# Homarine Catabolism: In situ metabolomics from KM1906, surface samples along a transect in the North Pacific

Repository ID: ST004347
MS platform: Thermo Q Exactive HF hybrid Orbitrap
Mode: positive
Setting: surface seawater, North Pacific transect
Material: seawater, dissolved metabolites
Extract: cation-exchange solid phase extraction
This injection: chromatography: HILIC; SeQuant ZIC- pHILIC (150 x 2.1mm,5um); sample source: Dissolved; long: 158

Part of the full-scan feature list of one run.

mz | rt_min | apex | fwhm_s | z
337.330 | 5.08 | 1.9e4 | 19 | -
140.011 | 5.08 | 1.8e4 | 28 | -
115.076 | 5.08 | 1.7e4 | 37 | -
378.906 | 5.08 | 1.5e4 | 13 | -
579.007 | 5.08 | 1.5e4 | 8 | -
258.279 | 5.08 | 1.5e4 | 15 | -
278.203 | 5.08 | 1.4e4 | 21 | -
427.109 | 5.10 | 2.6e4 | 32 | -
127.112 | 5.10 | 1.4e4 | 12 | -
663.454 | 5.10 | 1.4e4 | 6 | -
100.040 | 5.11 | 1.8e4 | 48 | -
394.353 | 5.11 | 1.6e4 | 8 | -
137.108 | 5.13 | 1.8e4 | 131 | -
197.129 | 5.13 | 1.5e4 | 7 | -
257.153 | 5.15 | 6.2e4 | 20 | -
312.041 | 5.15 | 6.0e4 | 175 | -
537.167 | 5.15 | 1.8e4 | 7 | -
154.086 | 5.15 | 1.8e4 | 21 | -
228.123 | 5.15 | 1.7e4 | 33 | -
227.307 | 5.15 | 1.7e4 | 9 | -
350.327 | 5.15 | 1.7e4 | 14 | -
208.919 | 5.15 | 1.6e4 | 10 | -
168.123 | 5.15 | 1.5e4 | 16 | -
144.077 | 5.15 | 1.4e4 | 20 | -
408.369 | 5.16 | 1.7e4 | 12 | -
148.994 | 5.18 | 4.3e4 | 39 | -
84.058 | 5.18 | 3.0e4 | 55 | -
117.066 | 5.18 | 2.4e4 | 22 | -
82.053 | 5.19 | 4.2e4 | 220 | -
356.280 | 5.19 | 1.6e4 | 10 | -
447.348 | 5.19 | 1.5e4 | 37 | -
300.998 | 5.21 | 4.4e4 | 31 | -
246.243 | 5.21 | 1.9e4 | 25 | -
198.149 | 5.21 | 1.7e4 | 57 | -
141.984 | 5.21 | 1.6e4 | 53 | -
200.201 | 5.21 | 1.5e4 | 9 | -
533.280 | 5.21 | 1.4e4 | 12 | -
314.147 | 5.22 | 2.4e4 | 90 | -
158.081 | 5.22 | 2.0e4 | 39 | -
170.154 | 5.22 | 1.9e4 | 38 | -
142.004 | 5.22 | 1.9e4 | 10 | -
240.232 | 5.22 | 1.5e4 | 20 | -
425.267 | 5.24 | 1.9e4 | 55 | -
160.023 | 5.24 | 1.7e4 | 40 | -
255.075 | 5.24 | 1.6e4 | 17 | -
384.146 | 5.24 | 1.4e4 | 7 | -
197.097 | 5.24 | 1.4e4 | 29 | -
183.102 | 5.24 | 1.4e4 | 34 | -
382.130 | 5.25 | 2.2e4 | 41 | -
563.844 | 5.25 | 1.6e4 | 6 | -
278.203 | 5.25 | 1.4e4 | 8 | -
285.201 | 5.27 | 5.0e4 | 56 | -
302.306 | 5.27 | 2.1e4 | 61 | -
141.163 | 5.27 | 1.9e4 | 4 | -
304.285 | 5.27 | 1.6e4 | 16 | -
98.091 | 5.28 | 3.8e4 | 5 | -
343.296 | 5.30 | 5.5e4 | 140 | -
180.096 | 5.30 | 5.3e4 | 7 | -
391.961 | 5.30 | 2.4e4 | 12 | -
234.134 | 5.30 | 2.0e4 | 47 | -
306.181 | 5.30 | 1.6e4 | 26 | -
121.102 | 5.30 | 1.5e4 | 7 | -
404.033 | 5.31 | 3.2e4 | 37 | -
136.100 | 5.31 | 2.4e4 | 22 | -
199.049 | 5.31 | 1.9e4 | 79 | -
273.254 | 5.31 | 1.7e4 | 12 | -
212.165 | 5.31 | 1.6e4 | 33 | -
709.516 | 5.31 | 1.4e4 | 6 | -
164.971 | 5.31 | 1.4e4 | 19 | -
428.276 | 5.33 | 2.1e4 | 33 | -
316.285 | 5.33 | 2.0e4 | 18 | -
552.872 | 5.33 | 1.6e4 | 8 | -
193.002 | 5.35 | 3.6e4 | 275 | -
262.144 | 5.35 | 2.2e4 | 30 | -
93.071 | 5.35 | 1.5e4 | 11 | -
362.900 | 5.36 | 2.7e4 | 19 | -
248.164 | 5.36 | 2.3e4 | 59 | -
208.181 | 5.36 | 1.8e4 | 23 | -
136.103 | 5.36 | 1.6e4 | 8 | -
210.029 | 5.36 | 1.4e4 | 6 | -
127.050 | 5.38 | 4.1e4 | 40 | -
339.088 | 5.38 | 2.2e4 | 62 | -
416.374 | 5.38 | 2.0e4 | 6 | -
151.112 | 5.38 | 2.0e4 | 6 | -
460.270 | 5.38 | 1.6e4 | 10 | -
133.084 | 5.39 | 4.7e4 | 27 | -
218.212 | 5.39 | 2.3e4 | 5 | -
186.197 | 5.39 | 2.2e4 | 13 | -
68.050 | 5.39 | 1.7e4 | 16 | -
343.154 | 5.41 | 2.5e4 | 28 | -
304.249 | 5.41 | 2.5e4 | 10 | -
289.249 | 5.41 | 2.2e4 | 6 | -
358.202 | 5.42 | 6.1e4 | 40 | -
313.997 | 5.42 | 5.8e4 | 113 | -
77.039 | 5.42 | 2.4e4 | 15 | -
139.112 | 5.42 | 2.1e4 | 84 | -
239.128 | 5.42 | 2.0e4 | 7 | -
338.056 | 5.42 | 1.6e4 | 5 | -
319.055 | 5.44 | 5.2e4 | 45 | -
151.092 | 5.44 | 4.6e4 | 30 | -
106.053 | 5.44 | 3.1e4 | 61 | -
360.181 | 5.44 | 2.7e4 | 14 | -
226.160 | 5.45 | 5.1e4 | 24 | -
198.128 | 5.45 | 3.0e4 | 28 | -
141.510 | 5.45 | 3.0e4 | 13 | -
144.087 | 5.45 | 2.7e4 | 12 | -
125.096 | 5.45 | 2.3e4 | 8 | -
127.075 | 5.45 | 1.9e4 | 10 | -
113.071 | 5.45 | 1.7e4 | 6 | -
223.977 | 5.47 | 6.3e4 | 340 | -
186.953 | 5.47 | 2.9e4 | 141 | -
388.212 | 5.47 | 2.7e4 | 16 | -
182.109 | 5.48 | 5.2e4 | 19 | -
206.140 | 5.48 | 3.4e4 | 44 | -
680.481 | 5.48 | 3.4e4 | 31 | -
357.099 | 5.48 | 3.2e4 | 44 | -
183.186 | 5.48 | 2.0e4 | 5 | -
185.165 | 5.50 | 3.3e4 | 33 | -
324.217 | 5.50 | 3.2e4 | 29 | -
93.045 | 5.51 | 3.5e4 | 40 | -
172.153 | 5.54 | 5.1e4 | 19 | -
120.056 | 5.54 | 5.0e4 | 11 | -
84.057 | 5.54 | 4.6e4 | 21 | -
97.051 | 5.54 | 4.0e4 | 20 | -
96.077 | 5.54 | 3.9e4 | 22 | -
123.056 | 5.54 | 3.2e4 | 10 | -
167.107 | 5.54 | 2.4e4 | 44 | -
312.229 | 5.54 | 2.4e4 | 40 | -
111.067 | 5.56 | 4.7e4 | 10 | -
318.028 | 5.56 | 4.0e4 | 28 | -
105.045 | 5.56 | 3.8e4 | 45 | -
141.509 | 5.56 | 3.3e4 | 11 | -
105.043 | 5.56 | 2.9e4 | 7 | -
137.057 | 5.56 | 2.9e4 | 5 | -
79.042 | 5.56 | 2.3e4 | 6 | -
147.081 | 5.56 | 2.3e4 | 7 | -
151.097 | 5.56 | 1.9e4 | 9 | -
96.056 | 5.57 | 4.7e4 | 10 | -
107.061 | 5.57 | 3.4e4 | 14 | -
140.986 | 5.59 | 2.6e4 | 15 | -
108.045 | 5.59 | 2.4e4 | 43 | -
438.379 | 5.59 | 2.0e4 | 31 | -
123.971 | 5.59 | 1.9e4 | 8 | -
101.108 | 5.60 | 5.0e4 | 7 | -
536.167 | 5.60 | 3.5e4 | 21 | -
84.058 | 5.60 | 2.9e4 | 61 | -
140.643 | 5.60 | 2.4e4 | 10 | -
208.170 | 5.60 | 2.3e4 | 42 | -
141.162 | 5.62 | 4.5e4 | 14 | -
420.332 | 5.62 | 4.4e4 | 155 | -
178.123 | 5.62 | 2.4e4 | 7 | -
79.042 | 5.62 | 2.0e4 | 6 | -
71.069 | 5.62 | 1.9e4 | 13 | -
124.040 | 5.63 | 4.3e4 | 15 | -
520.356 | 5.63 | 3.4e4 | 18 | -
248.164 | 5.63 | 2.6e4 | 25 | -
195.088 | 5.63 | 2.3e4 | 5 | -
66.035 | 5.65 | 3.6e4 | 41 | -
360.181 | 5.65 | 3.2e4 | 4 | -
478.866 | 5.65 | 2.8e4 | 15 | -
166.050 | 5.65 | 2.5e4 | 11 | -
227.310 | 5.66 | 3.7e4 | 24 | -
78.035 | 5.66 | 2.9e4 | 26 | -
243.207 | 5.66 | 2.6e4 | 8 | -
68.050 | 5.68 | 2.6e4 | 16 | -
251.985 | 5.68 | 2.2e4 | 32 | -
140.640 | 5.69 | 4.7e4 | 17 | -
141.510 | 5.69 | 4.2e4 | 14 | -
256.166 | 5.69 | 3.7e4 | 12 | -
213.160 | 5.69 | 2.9e4 | 54 | -
140.950 | 5.71 | 2.4e4 | 20 | -
239.128 | 5.71 | 1.8e4 | 10 | -
120.067 | 5.72 | 2.9e4 | 16 | -
388.212 | 5.72 | 2.7e4 | 38 | -
126.055 | 5.72 | 2.5e4 | 19 | -
84.081 | 5.72 | 2.5e4 | 16 | -
105.034 | 5.72 | 2.2e4 | 91 | -
355.934 | 5.72 | 2.0e4 | 6 | -
114.105 | 5.74 | 2.6e4 | 7 | -
75.094 | 5.74 | 2.1e4 | 36 | -
79.042 | 5.74 | 1.6e4 | 7 | -
142.123 | 5.77 | 3.3e4 | 85 | -
173.130 | 5.77 | 3.0e4 | 17 | -
166.086 | 5.77 | 2.6e4 | 21 | -
186.186 | 5.77 | 2.5e4 | 28 | -
394.352 | 5.77 | 2.3e4 | 14 | -
160.023 | 5.77 | 2.2e4 | 9 | -
322.911 | 5.77 | 2.1e4 | 29 | -
219.048 | 5.79 | 2.6e4 | 6 | -
179.064 | 5.79 | 2.5e4 | 9 | -
113.079 | 5.79 | 2.4e4 | 18 | -
133.106 | 5.79 | 2.4e4 | 16 | -
193.134 | 5.79 | 2.3e4 | 18 | -
438.380 | 5.79 | 2.3e4 | 24 | -
319.055 | 5.79 | 2.3e4 | 8 | -
117.111 | 5.80 | 2.4e4 | 24 | -
493.328 | 5.80 | 2.3e4 | 16 | -
424.264 | 5.82 | 5.4e4 | 113 | -
234.186 | 5.82 | 4.6e4 | 66 | -
398.375 | 5.82 | 2.6e4 | 26 | -
324.217 | 5.83 | 2.8e4 | 17 | -
88.022 | 5.85 | 1.5e4 | 13 | -
340.268 | 5.86 | 6.3e4 | 52 | -
536.166 | 5.86 | 3.8e4 | 14 | -
244.264 | 5.86 | 3.3e4 | 14 | -
332.186 | 5.86 | 2.8e4 | 72 | -
128.107 | 5.86 | 2.2e4 | 19 | -
127.075 | 5.86 | 2.1e4 | 13 | -
243.055 | 5.86 | 1.8e4 | 5 | -
129.139 | 5.86 | 1.6e4 | 45 | -
275.176 | 5.86 | 1.5e4 | 8 | -
195.027 | 5.88 | 6.0e4 | 33 | -
708.513 | 5.88 | 3.7e4 | 19 | -
360.181 | 5.88 | 3.3e4 | 13 | -
101.060 | 5.88 | 2.2e4 | 28 | -
186.197 | 5.88 | 2.0e4 | 84 | -
165.139 | 5.88 | 1.9e4 | 24 | -
114.067 | 5.89 | 2.0e4 | 30 | -
199.049 | 5.89 | 1.8e4 | 44 | -
297.042 | 5.89 | 1.6e4 | 25 | -
339.088 | 5.89 | 1.6e4 | 25 | -
334.311 | 5.89 | 1.6e4 | 7 | -
121.072 | 5.89 | 1.5e4 | 11 | -
102.067 | 5.91 | 3.3e4 | 19 | -
302.306 | 5.91 | 1.9e4 | 16 | -
189.074 | 5.91 | 1.9e4 | 7 | -
401.887 | 5.91 | 1.9e4 | 18 | -
183.169 | 5.91 | 1.8e4 | 51 | -
136.076 | 5.91 | 1.5e4 | 42 | -
288.254 | 5.92 | 1.6e4 | 22 | -
122.060 | 5.92 | 1.5e4 | 12 | -
200.969 | 5.96 | 1.6e4 | 20 | -
62.044 | 5.96 | 1.5e4 | 8 | -
139.112 | 5.97 | 2.2e4 | 73 | -
240.233 | 5.97 | 1.9e4 | 39 | -
78.956 | 5.97 | 1.6e4 | 6 | -
84.081 | 5.97 | 1.6e4 | 6 | -
552.872 | 5.97 | 1.4e4 | 17 | -
131.163 | 6.00 | 2.3e4 | 26 | -
152.128 | 6.02 | 1.7e4 | 11 | -
239.128 | 6.02 | 1.6e4 | 6 | -
216.160 | 6.02 | 1.6e4 | 8 | -
284.295 | 6.02 | 1.5e4 | 22 | -
65.027 | 6.02 | 1.4e4 | 18 | -
127.125 | 6.03 | 2.2e4 | 19 | -
110.061 | 6.03 | 1.9e4 | 23 | -
227.212 | 6.03 | 1.7e4 | 28 | -
114.105 | 6.03 | 1.7e4 | 10 | -
230.065 | 6.03 | 1.4e4 | 13 | -
175.140 | 6.05 | 2.2e4 | 21 | -
104.037 | 6.05 | 1.7e4 | 25 | -
126.092 | 6.05 | 1.6e4 | 15 | -
355.935 | 6.05 | 1.6e4 | 37 | -
126.055 | 6.07 | 2.1e4 | 7 | -
304.248 | 6.07 | 2.0e4 | 21 | -
230.175 | 6.07 | 1.7e4 | 18 | -
181.015 | 6.07 | 1.6e4 | 22 | -
126.128 | 6.07 | 1.6e4 | 41 | -
63.064 | 6.07 | 1.5e4 | 13 | -
709.516 | 6.07 | 1.5e4 | 30 | -
158.137 | 6.08 | 2.1e4 | 50 | -
225.135 | 6.10 | 2.2e4 | 66 | -
304.285 | 6.10 | 1.5e4 | 15 | -
352.048 | 6.11 | 1.5e4 | 7 | -
164.971 | 6.11 | 1.4e4 | 11 | -
185.154 | 6.13 | 1.5e4 | 33 | -
140.959 | 6.14 | 4.6e4 | 33 | -
262.238 | 6.14 | 1.5e4 | 25 | -
113.060 | 6.16 | 1.6e4 | 25 | -
126.055 | 6.16 | 1.5e4 | 4 | -
367.333 | 6.16 | 1.5e4 | 11 | -
482.406 | 6.16 | 1.4e4 | 19 | -
114.105 | 6.17 | 1.9e4 | 41 | -
475.298 | 6.17 | 1.8e4 | 70 | -
163.050 | 6.17 | 1.6e4 | 8 | -
168.123 | 6.17 | 1.5e4 | 26 | -
150.027 | 6.19 | 3.1e4 | 84 | -
313.176 | 6.19 | 2.6e4 | 38 | -
180.982 | 6.19 | 1.5e4 | 20 | -
399.395 | 6.21 | 1.8e4 | 11 | -
180.952 | 6.21 | 1.5e4 | 6 | -
126.055 | 6.22 | 2.0e4 | 22 | -
183.102 | 6.22 | 1.5e4 | 41 | -
229.199 | 6.24 | 1.5e4 | 7 | -
246.099 | 6.24 | 1.4e4 | 7 | -
227.201 | 6.27 | 1.6e4 | 32 | -
258.279 | 6.27 | 1.6e4 | 25 | -
120.056 | 6.30 | 2.8e4 | 17 | -
144.081 | 6.30 | 1.9e4 | 14 | -
122.060 | 6.30 | 1.9e4 | 33 | -
97.051 | 6.32 | 1.7e4 | 6 | -
194.998 | 6.32 | 1.5e4 | 36 | -
202.217 | 6.32 | 1.5e4 | 33 | -
371.327 | 6.33 | 2.1e4 | 37 | -
126.075 | 6.33 | 2.1e4 | 82 | -
211.097 | 6.33 | 1.8e4 | 9 | -
234.134 | 6.33 | 1.8e4 | 34 | -
156.102 | 6.33 | 1.5e4 | 61 | -
106.053 | 6.35 | 2.9e4 | 49 | -
181.015 | 6.35 | 1.4e4 | 8 | -
140.082 | 6.36 | 2.6e4 | 7 | -
432.239 | 6.36 | 1.9e4 | 52 | -
264.160 | 6.36 | 1.7e4 | 62 | -
125.091 | 6.38 | 5.1e4 | 314 | -
552.872 | 6.38 | 2.1e4 | 14 | -
259.170 | 6.38 | 2.0e4 | 29 | -
218.212 | 6.38 | 1.8e4 | 39 | -
246.243 | 6.38 | 1.8e4 | 72 | -
217.159 | 6.38 | 1.4e4 | 17 | -
339.088 | 6.38 | 1.4e4 | 32 | -
469.939 | 6.39 | 1.8e4 | 9 | -
146.081 | 6.39 | 1.6e4 | 25 | -
261.144 | 6.39 | 1.5e4 | 16 | -
198.113 | 6.39 | 1.4e4 | 16 | -
195.123 | 6.41 | 2.6e4 | 33 | -
358.234 | 6.41 | 1.5e4 | 25 | -
166.050 | 6.42 | 5.7e4 | 39 | -
198.128 | 6.42 | 2.1e4 | 78 | -
316.285 | 6.42 | 1.9e4 | 59 | -
138.092 | 6.42 | 1.5e4 | 43 | -
150.092 | 6.42 | 1.4e4 | 17 | -
188.128 | 6.44 | 2.0e4 | 84 | -
104.037 | 6.44 | 1.6e4 | 9 | -
306.181 | 6.44 | 1.5e4 | 35 | -
88.022 | 6.46 | 1.5e4 | 7 | -
117.103 | 6.47 | 2.1e4 | 77 | -
225.033 | 6.47 | 1.6e4 | 23 | -
278.212 | 6.47 | 1.5e4 | 17 | -
137.046 | 6.49 | 4.6e4 | 28 | -
155.107 | 6.49 | 2.1e4 | 49 | -
209.013 | 6.49 | 2.0e4 | 77 | -
202.144 | 6.49 | 1.5e4 | 11 | -
227.212 | 6.49 | 1.4e4 | 10 | -
151.097 | 6.50 | 2.5e4 | 57 | -
216.160 | 6.52 | 1.9e4 | 42 | -
141.091 | 6.52 | 1.7e4 | 25 | -
148.039 | 6.53 | 2.8e4 | 48 | -
136.062 | 6.53 | 1.5e4 | 28 | -
288.254 | 6.53 | 1.4e4 | 16 | -
211.108 | 6.55 | 4.9e4 | 36 | -
315.301 | 6.55 | 4.3e4 | 99 | -
234.918 | 6.55 | 2.0e4 | 26 | -
158.097 | 6.55 | 1.6e4 | 51 | -
188.092 | 6.55 | 1.5e4 | 15 | -
469.939 | 6.57 | 1.8e4 | 30 | -
71.069 | 6.58 | 2.0e4 | 82 | -
188.032 | 6.60 | 3.3e4 | 24 | -
278.203 | 6.60 | 1.5e4 | 36 | -
109.065 | 6.64 | 1.5e4 | 49 | -
230.917 | 6.66 | 2.0e4 | 25 | -
230.065 | 6.66 | 1.5e4 | 34 | -
242.223 | 6.67 | 1.9e4 | 52 | -
230.085 | 6.67 | 1.8e4 | 37 | -
194.998 | 6.67 | 1.6e4 | 20 | -
183.150 | 6.69 | 1.5e4 | 25 | -
304.176 | 6.69 | 1.5e4 | 8 | -
144.102 | 6.71 | 2.2e4 | 34 | -
132.066 | 6.71 | 1.6e4 | 38 | -
97.065 | 6.72 | 2.2e4 | 74 | -
181.015 | 6.72 | 1.6e4 | 18 | -
133.097 | 6.75 | 2.5e4 | 27 | -
330.264 | 6.75 | 2.1e4 | 28 | -
114.055 | 6.75 | 1.5e4 | 24 | -
164.107 | 6.75 | 1.4e4 | 9 | -
160.097 | 6.77 | 1.5e4 | 20 | -
227.212 | 6.77 | 1.4e4 | 21 | -
98.091 | 6.78 | 3.0e4 | 8 | -
227.201 | 6.78 | 1.6e4 | 37 | -
709.517 | 6.78 | 1.5e4 | 8 | -
230.248 | 6.82 | 6.9e4 | 229 | -
355.369 | 6.82 | 3.6e4 | 54 | -
122.072 | 6.82 | 2.2e4 | 21 | -
334.311 | 6.82 | 1.9e4 | 57 | -
240.233 | 6.82 | 1.7e4 | 17 | -
185.117 | 6.82 | 1.5e4 | 8 | -
482.406 | 6.82 | 1.5e4 | 20 | -
460.270 | 6.82 | 1.5e4 | 6 | -
381.384 | 6.82 | 1.5e4 | 7 | -
314.147 | 6.83 | 1.9e4 | 81 | -
457.069 | 6.85 | 3.6e4 | 21 | -
223.084 | 6.85 | 2.4e4 | 27 | -
130.123 | 6.85 | 1.5e4 | 10 | -
285.973 | 6.86 | 3.5e4 | 22 | -
468.973 | 6.86 | 1.6e4 | 19 | -
269.057 | 6.88 | 3.6e4 | 22 | -
261.144 | 6.88 | 1.6e4 | 26 | -
196.081 | 6.88 | 1.5e4 | 19 | -
85.052 | 6.91 | 4.4e4 | 19 | -
123.056 | 6.91 | 3.8e4 | 23 | -
231.134 | 6.91 | 2.2e4 | 7 | -
152.071 | 6.91 | 1.9e4 | 20 | -
96.045 | 6.92 | 6.7e4 | 20 | -
96.056 | 6.92 | 6.2e4 | 10 | -
69.045 | 6.92 | 4.6e4 | 11 | -
107.061 | 6.92 | 4.1e4 | 12 | -
84.081 | 6.92 | 2.0e4 | 14 | -
105.070 | 6.92 | 2.0e4 | 18 | -
243.055 | 6.92 | 1.9e4 | 45 | -
130.065 | 6.92 | 1.5e4 | 7 | -
111.056 | 6.94 | 6.0e4 | 89 | -
